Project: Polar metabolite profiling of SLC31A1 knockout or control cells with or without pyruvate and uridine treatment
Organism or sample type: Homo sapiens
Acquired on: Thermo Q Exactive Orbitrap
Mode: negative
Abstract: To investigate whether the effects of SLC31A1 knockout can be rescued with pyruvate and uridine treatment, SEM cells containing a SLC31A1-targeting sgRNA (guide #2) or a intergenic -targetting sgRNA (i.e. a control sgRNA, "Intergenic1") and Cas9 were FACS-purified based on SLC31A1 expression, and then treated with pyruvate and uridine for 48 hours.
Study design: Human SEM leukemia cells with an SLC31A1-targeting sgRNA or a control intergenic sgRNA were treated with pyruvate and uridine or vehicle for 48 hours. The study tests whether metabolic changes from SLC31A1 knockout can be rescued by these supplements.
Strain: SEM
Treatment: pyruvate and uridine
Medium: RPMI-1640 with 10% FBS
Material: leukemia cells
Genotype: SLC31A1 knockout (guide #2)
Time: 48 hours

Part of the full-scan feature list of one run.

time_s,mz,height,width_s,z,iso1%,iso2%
470,133.014,3.9e5,33,-,-,-
470,83.014,3.4e5,64,-,-,-
470,218.031,2.6e5,45,-,-,-
470,165.019,2.5e5,43,-,-,-
470,220.984,2.5e5,9,-,-,-
470,290.057,2.2e5,8,-,-,-
470,267.072,2.1e5,9,-,-,-
470,359.083,1.4e5,7,-,-,-
470,372.079,1.3e5,12,-,-,-
470,319.988,9.8e4,6,-,-,-
470,370.063,9.5e4,3,-,-,-
471,369.014,1.2e6,9,1,23,-
471,446.991,4.6e5,9,1,20,-
471,515.035,3.4e5,6,1,22,-
471,219.051,8.9e5,18,-,-,-
471,201.052,6.0e5,15,-,-,-
471,103.006,3.5e5,9,-,-,-
471,103.031,2.8e5,12,-,-,-
471,356.056,2.2e5,21,-,-,-
471,418.996,2.0e5,10,1,13,-
471,189.021,1.7e5,15,-,-,-
471,102.999,1.6e5,10,-,-,-
471,441.089,1.4e5,24,1,15,-
471,102.975,1.4e5,7,-,-,-
471,231.032,1.2e5,7,-,-,-
471,368.089,1.1e5,3,-,-,-
471,420.086,9.5e4,7,-,-,-
471,535.053,8.8e4,9,-,-,-
471,558.998,8.2e4,6,-,-,-
471,540.068,7.7e4,7,-,-,-
471,455.114,7.2e4,3,-,-,-
472,369.085,2.9e5,7,-,-,-
472,339.075,1.3e6,12,1,17,-
472,341.019,1.3e6,9,1,12,-
472,185.009,1.1e6,13,-,-,-
472,328.061,1.1e6,9,1,27,-
472,263.058,6.9e5,10,1,8,-
472,211.001,6.0e5,10,-,-,-
472,249.042,5.8e5,8,1,20,-
472,487.039,3.2e5,7,1,23,-
